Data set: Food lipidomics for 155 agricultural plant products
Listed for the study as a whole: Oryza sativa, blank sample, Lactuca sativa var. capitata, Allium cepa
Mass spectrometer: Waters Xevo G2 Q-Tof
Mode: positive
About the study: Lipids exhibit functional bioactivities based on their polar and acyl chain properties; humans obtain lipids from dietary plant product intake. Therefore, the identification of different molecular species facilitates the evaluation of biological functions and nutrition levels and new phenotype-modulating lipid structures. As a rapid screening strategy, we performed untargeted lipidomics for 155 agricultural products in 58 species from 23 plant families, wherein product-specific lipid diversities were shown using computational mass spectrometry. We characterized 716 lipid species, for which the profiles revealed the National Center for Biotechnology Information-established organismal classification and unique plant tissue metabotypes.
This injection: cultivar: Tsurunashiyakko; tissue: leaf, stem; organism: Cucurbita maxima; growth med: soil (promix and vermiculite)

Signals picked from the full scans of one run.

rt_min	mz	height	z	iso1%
0.05	169.082	5.4e2	-	-
0.05	144.982	1.4e3	-	-
0.06	190.958	8.7e2	-	-
0.07	146.981	6.3e2	-	-
0.10	103.955	3.6e2	-	-
0.11	188.959	5.9e2	-	-
0.11	155.977	4.2e2	-	-
0.11	155.967	3.2e2	-	-
0.11	146.983	7.9e2	-	-
0.12	155.975	4.3e2	-	-
0.12	171.152	3.0e2	-	-
0.13	118.086	4.4e2	-	-
0.14	188.957	6.8e2	-	-
0.14	105.952	3.8e2	-	-
0.15	182.985	6.6e2	-	-
0.15	171.149	4.2e2	-	-
0.17	155.973	4.5e2	-	-
0.18	149.027	4.4e2	-	-
0.18	188.958	7.3e2	-	-
0.19	190.957	7.2e2	-	-
0.20	155.978	5.0e2	-	-
0.21	149.932	7.4e2	-	-
0.22	171.144	4.6e2	-	-
0.22	182.989	3.9e2	-	-
0.23	170.067	6.3e2	-	-
0.23	144.978	5.1e2	-	-
0.23	771.244	3.6e2	-	-
0.25	625.172	1.5e3	-	-
0.25	287.053	1.3e3	-	-
0.25	317.064	1.2e3	-	-
0.25	107.048	8.1e2	-	-
0.25	104.106	6.6e2	-	-
0.25	223.118	4.8e2	-	-
0.25	421.176	4.0e2	-	-
0.26	138.056	1.1e3	-	-
0.26	163.060	7.4e2	-	-
0.26	127.042	4.4e2	-	-
0.27	145.051	1.2e3	-	-
0.27	180.087	8.2e2	-	-
0.27	184.082	7.8e2	-	-
0.27	633.127	6.2e2	-	-
0.27	130.158	6.0e2	-	-
0.27	198.099	4.3e2	-	-
0.27	150.078	4.0e2	-	-
0.27	317.104	3.8e2	-	-
0.29	277.117	1.2e3	-	-
0.29	107.051	1.1e3	-	-
0.29	434.202	1.1e3	-	-
0.29	127.038	8.4e2	-	-
0.29	626.179	6.9e2	-	-
0.29	135.102	6.8e2	-	-
0.29	203.117	4.4e2	-	-
0.29	191.087	3.6e2	-	-
0.30	217.068	1.1e3	-	-
0.30	170.126	7.8e2	-	-
0.30	190.097	7.3e2	-	-
0.30	411.179	7.2e2	-	-
0.30	449.118	6.0e2	-	-
0.30	317.073	5.4e2	-	-
0.30	155.107	5.1e2	-	-
0.30	287.065	4.0e2	-	-
0.30	267.148	3.6e2	-	-
0.30	435.211	3.0e2	-	-
0.31	427.171	1.4e3	-	-
0.31	217.071	1.3e3	-	-
0.31	207.139	1.2e3	-	-
0.31	439.159	1.0e3	-	-
0.31	287.056	9.5e2	-	-
0.31	133.014	7.7e2	-	-
0.31	289.089	7.0e2	-	-
0.31	238.090	7.0e2	-	-
0.31	195.097	6.0e2	-	-
0.31	207.051	6.0e2	-	-
0.31	465.099	5.0e2	-	-
0.32	138.090	1.6e3	-	-
0.32	449.106	6.3e2	-	-
0.32	182.192	5.7e2	-	-
0.32	183.101	4.9e2	-	-
0.32	134.083	3.0e2	-	-
0.32	209.152	1.0e3	-	-
0.32	115.075	6.0e2	-	-
0.32	169.084	4.2e2	-	-
0.32	224.077	3.9e2	-	-
0.32	235.077	3.9e2	-	-
0.33	197.117	1.4e3	-	-
0.33	434.193	9.9e2	-	-
0.33	303.052	6.5e2	-	-
0.33	487.069	5.7e2	-	-
0.33	170.131	4.5e2	-	-
0.33	249.098	4.0e2	-	-
0.33	759.331	3.7e2	-	-
0.33	184.096	3.7e2	-	-
0.33	173.117	3.2e2	-	-
0.33	143.036	3.1e2	-	-
0.33	211.172	6.7e2	-	-
0.33	147.935	5.0e2	-	-
0.33	188.959	5.0e2	-	-
0.33	298.099	4.2e2	-	-
0.33	144.982	3.7e2	-	-
0.33	440.248	3.6e2	-	-
0.33	171.104	3.3e2	-	-
0.34	225.149	1.4e3	-	-
0.34	121.069	7.4e2	-	-
0.34	191.147	5.3e2	-	-
0.34	167.108	3.7e2	-	-
0.34	193.119	3.6e2	-	-
0.34	268.105	3.0e2	-	-
0.35	195.103	5.5e2	-	-
0.35	195.134	5.1e2	-	-
0.35	595.156	3.9e2	-	-
0.35	171.149	1.3e3	-	-
0.35	197.003	7.6e2	-	-
0.35	213.116	4.8e2	-	-
0.35	155.110	3.6e2	-	-
0.36	208.135	4.3e2	-	-
0.36	149.024	3.6e2	-	-
0.36	285.152	3.3e2	-	-
0.36	269.205	8.2e2	-	-
0.37	227.155	9.0e2	-	-
0.37	237.152	4.6e2	-	-
0.37	189.044	4.0e2	-	-
0.37	241.141	3.9e2	-	-
0.37	203.130	3.7e2	-	-
0.37	739.422	3.4e2	-	-
0.37	225.139	8.9e2	-	-
0.37	227.159	8.4e2	-	-
0.37	542.311	3.1e2	-	-
0.38	190.957	5.7e2	-	-
0.38	163.133	5.7e2	-	-
0.38	184.100	4.0e2	-	-
0.38	188.953	8.8e2	-	-
0.38	155.974	5.3e2	-	-
0.39	541.314	6.5e2	-	-
0.39	738.415	4.1e2	-	-
0.39	334.049	2.9e2	-	-
0.39	226.173	3.5e2	-	-
0.39	233.155	3.5e2	-	-
0.39	267.188	3.5e2	-	-
0.40	188.960	8.7e2	-	-
0.40	147.931	4.6e2	-	-
0.40	226.184	4.3e2	-	-
0.40	190.959	8.6e2	-	-
0.40	231.158	7.0e2	-	-
0.40	196.994	3.3e2	-	-
0.41	155.979	4.8e2	-	-
0.42	576.355	7.1e2	-	-
0.43	149.933	8.6e2	-	-
0.43	225.148	5.3e2	-	-
0.44	268.192	6.0e2	-	-
0.44	258.118	3.5e2	-	-
0.45	181.124	1.5e3	1	14
0.45	207.161	8.0e2	-	-
0.45	283.158	6.2e2	-	-
0.45	267.182	6.2e2	-	-
0.45	499.305	3.7e2	-	-
0.45	237.115	3.4e2	-	-
0.45	129.102	3.1e2	-	-
0.46	163.114	3.0e2	-	-
0.46	144.984	1.2e3	1	8
0.46	199.182	1.1e3	-	-
0.46	169.131	3.1e2	-	-
0.46	199.134	9.5e2	-	-
0.46	197.002	8.9e2	-	-
0.46	195.144	3.6e2	-	-
0.46	199.171	3.4e2	-	-
0.47	541.306	5.8e2	-	-
0.48	255.163	6.8e2	-	-
0.48	170.130	6.5e2	-	-
0.48	177.056	4.1e2	-	-
0.48	283.181	3.2e2	-	-
0.48	179.104	3.0e2	-	-
0.49	182.986	7.1e2	-	-
0.49	190.960	6.5e2	-	-
0.49	149.938	3.7e2	-	-
0.49	283.166	3.1e2	-	-
0.50	149.026	5.9e2	-	-
0.50	193.121	3.4e2	-	-
0.51	155.976	4.3e2	-	-
0.51	199.179	9.6e2	-	-
0.52	204.140	6.7e2	-	-
0.52	270.213	3.3e2	-	-
0.53	193.121	4.7e2	-	-
0.54	147.933	9.5e2	-	-
0.54	215.159	5.5e2	-	-
0.54	283.152	3.2e2	-	-
0.54	149.931	6.4e2	-	-
0.54	364.075	3.3e2	-	-
0.55	182.987	6.2e2	-	-
0.55	155.973	5.2e2	-	-
0.55	362.088	3.8e2	-	-
0.55	249.207	1.3e3	-	-
0.55	362.078	5.3e2	-	-
0.55	146.983	6.2e2	-	-
0.55	171.146	4.9e2	-	-
0.56	103.954	4.9e2	-	-
0.56	235.170	3.1e2	-	-
0.57	190.962	8.2e2	-	-
0.57	197.003	7.4e2	-	-
0.58	215.163	4.9e2	-	-
0.58	184.104	3.6e2	-	-
0.59	249.211	1.1e3	-	-
0.59	129.104	3.1e2	-	-
0.60	182.989	5.2e2	-	-
0.60	171.158	4.0e2	-	-
0.61	190.954	1.1e3	-	-
0.63	275.202	3.1e2	-	-
0.63	149.932	8.7e2	-	-
0.63	146.980	5.0e2	-	-
0.63	118.087	3.7e2	-	-
0.64	171.143	3.8e2	-	-
0.65	213.150	4.9e2	-	-
0.65	226.198	4.5e2	-	-
0.65	181.124	4.4e2	-	-
0.65	237.187	2.9e2	-	-
0.66	197.004	1.1e3	-	-
0.66	194.121	3.2e2	-	-
0.67	271.205	3.2e2	-	-
0.68	188.960	8.5e2	-	-
0.68	167.996	4.2e2	-	-
0.69	149.019	7.0e2	-	-
0.69	185.110	5.8e2	-	-
0.70	288.294	7.1e2	-	-
0.70	294.251	5.6e2	-	-
0.70	207.162	3.2e2	-	-
0.71	197.000	6.6e2	-	-
0.72	181.120	5.8e2	-	-
0.72	190.957	8.0e2	-	-
0.73	147.931	9.3e2	-	-
0.73	244.263	6.2e2	-	-
0.73	391.288	5.4e2	-	-
0.73	171.143	4.6e2	-	-
0.74	144.983	1.2e3	-	-
0.74	202.123	7.9e2	-	-
0.74	225.192	3.6e2	-	-
0.75	188.958	7.9e2	-	-
0.75	219.162	3.3e2	-	-
0.75	228.063	3.0e2	-	-
0.76	227.065	1.4e3	-	-
0.76	343.225	6.0e2	-	-
0.76	118.087	5.8e2	-	-
0.76	181.129	5.0e2	-	-
0.76	183.107	3.7e2	-	-
0.76	149.930	8.5e2	-	-
0.76	270.205	8.3e2	-	-
0.76	170.131	5.8e2	-	-
0.76	334.292	3.2e2	-	-
0.77	146.982	7.7e2	-	-
0.78	155.975	8.0e2	-	-
0.78	149.932	7.8e2	-	-
0.79	202.124	1.3e3	-	-
0.79	197.003	8.3e2	-	-
0.79	270.209	6.2e2	-	-
0.79	219.156	3.1e2	-	-
0.80	171.141	5.0e2	-	-
0.80	334.306	3.1e2	-	-
0.81	203.125	3.8e2	-	-
0.82	182.987	5.6e2	-	-
0.82	288.291	1.1e3	-	-
0.82	229.176	3.2e2	-	-
0.83	244.261	3.5e2	-	-
0.84	149.930	7.3e2	-	-
0.85	144.991	3.0e2	-	-
0.85	227.072	3.6e2	-	-
0.85	153.127	3.2e2	-	-
0.86	289.291	3.3e2	-	-
0.87	171.152	5.1e2	-	-
0.87	149.025	4.5e2	-	-
0.87	199.169	3.0e2	-	-
0.89	147.934	9.7e2	-	-
0.89	155.968	3.3e2	-	-
0.89	188.958	1.1e3	-	-
0.89	190.958	8.8e2	-	-
0.89	324.235	7.6e2	-	-
0.91	171.148	5.5e2	-	-
0.91	391.277	5.4e2	-	-
0.91	209.189	3.6e2	-	-
0.91	182.982	3.2e2	-	-
0.91	155.976	4.5e2	-	-
0.91	229.178	4.2e2	-	-
0.91	146.987	3.2e2	-	-
0.92	149.929	9.3e2	-	-
0.92	170.127	5.3e2	-	-
0.92	118.086	3.0e2	-	-
0.92	293.208	4.1e2	-	-
0.93	293.239	6.4e2	-	-
0.93	170.131	5.9e2	-	-
0.93	182.986	5.8e2	-	-
0.94	304.288	4.9e2	-	-
0.94	228.174	4.8e2	-	-
0.94	181.123	1.5e3	-	-
0.95	147.932	9.5e2	-	-
0.95	197.002	9.5e2	-	-
0.95	295.200	3.1e2	-	-
0.95	149.933	1.1e3	-	-
0.98	188.955	7.0e2	-	-
0.98	118.088	3.6e2	-	-
0.98	294.207	1.3e3	-	-
0.99	199.168	3.1e2	-	-
0.99	277.181	8.0e2	-	-
0.99	155.976	3.0e2	-	-
1.00	182.983	3.5e2	-	-
1.00	293.235	5.5e2	-	-
1.01	146.982	7.3e2	-	-
1.02	294.197	6.0e2	-	-
1.02	203.103	4.2e2	-	-
1.02	155.973	5.0e2	-	-
1.02	295.211	3.2e2	-	-
1.03	171.150	3.2e2	-	-
1.03	155.979	3.4e2	-	-
1.04	294.203	9.9e2	-	-
1.04	197.003	6.8e2	-	-
1.05	277.172	4.7e2	-	-
1.06	182.989	4.0e2	-	-
1.06	182.985	5.1e2	-	-
1.07	144.980	6.8e2	-	-
1.08	373.228	3.6e2	-	-
1.08	181.124	3.2e2	-	-
1.08	155.975	3.4e2	-	-
1.09	146.982	6.3e2	-	-
1.09	297.195	3.6e2	-	-
1.10	170.132	7.8e2	-	-
1.10	309.225	3.0e2	-	-
1.10	196.999	7.3e2	-	-
1.10	190.959	7.1e2	-	-
1.10	599.412	4.2e2	-	-
1.10	199.167	3.3e2	-	-
1.11	118.084	3.4e2	-	-
1.11	144.983	9.5e2	-	-
1.12	188.958	8.5e2	-	-
1.12	373.247	4.0e2	-	-
1.12	303.233	5.2e2	-	-
1.12	295.195	2.9e2	-	-
1.13	190.957	8.2e2	-	-
1.13	171.149	3.3e2	-	-
1.13	170.126	3.8e2	-	-
1.14	149.022	4.4e2	-	-
1.15	297.198	3.8e2	-	-
1.16	324.197	3.2e2	-	-
1.16	182.989	3.9e2	-	-
1.17	316.283	1.2e3	-	-
1.17	275.199	3.2e2	-	-
1.18	391.268	5.9e2	1	22
1.18	316.321	4.9e2	-	-
1.18	599.406	4.9e2	-	-
1.18	169.092	3.2e2	-	-
1.19	183.105	5.1e2	-	-
1.19	118.087	4.9e2	-	-
1.19	414.297	3.9e2	-	-
1.20	218.154	7.8e2	-	-
1.21	277.216	6.9e2	-	-
1.22	188.960	7.5e2	-	-
1.22	414.306	3.5e2	-	-
1.22	171.148	3.3e2	-	-
1.23	182.984	4.1e2	-	-
1.23	167.037	5.0e2	-	-
1.23	161.063	4.5e2	-	-
1.23	414.293	3.7e2	-	-
1.23	269.249	2.9e2	-	-
1.24	200.201	1.2e3	-	-
1.24	211.108	5.5e2	-	-
1.25	105.000	4.5e2	-	-
1.25	265.151	3.7e2	-	-
1.25	311.119	3.1e2	-	-
1.26	267.176	3.5e2	-	-
1.26	520.325	5.9e2	-	-
1.26	532.340	4.6e2	-	-
1.26	414.302	4.0e2	-	-
1.26	599.396	3.1e2	-	-
1.27	191.072	4.0e2	-	-
1.27	161.066	3.2e2	-	-
1.27	149.929	6.8e2	-	-
1.28	267.169	7.9e2	-	-
1.28	300.989	3.5e2	-	-
1.29	281.165	1.0e3	1	26
1.29	155.973	5.6e2	-	-
1.30	209.083	1.1e3	-	-
1.30	265.144	7.6e2	-	-
1.30	170.130	5.6e2	-	-
1.30	167.035	3.9e2	-	-
1.30	317.288	1.6e3	-	-
1.30	267.175	4.2e2	-	-
1.30	171.151	4.6e2	-	-
1.30	298.272	3.0e2	-	-
1.31	335.251	3.2e2	-	-
1.31	477.275	6.3e2	-	-
1.31	146.982	6.1e2	-	-
1.32	205.087	1.1e3	-	-
1.32	615.386	5.5e2	-	-
1.32	181.121	3.9e2	-	-
1.32	188.958	8.5e2	-	-
1.32	602.427	3.8e2	-	-
1.33	190.959	7.1e2	-	-
1.33	118.086	5.4e2	-	-
1.33	520.312	4.3e2	-	-
1.33	599.412	2.9e2	-	-
1.33	336.249	4.8e2	-	-
1.34	155.111	4.0e2	-	-
1.34	147.931	1.0e3	-	-
1.34	1282.057	5.4e2	-	-
1.34	423.311	3.1e2	-	-
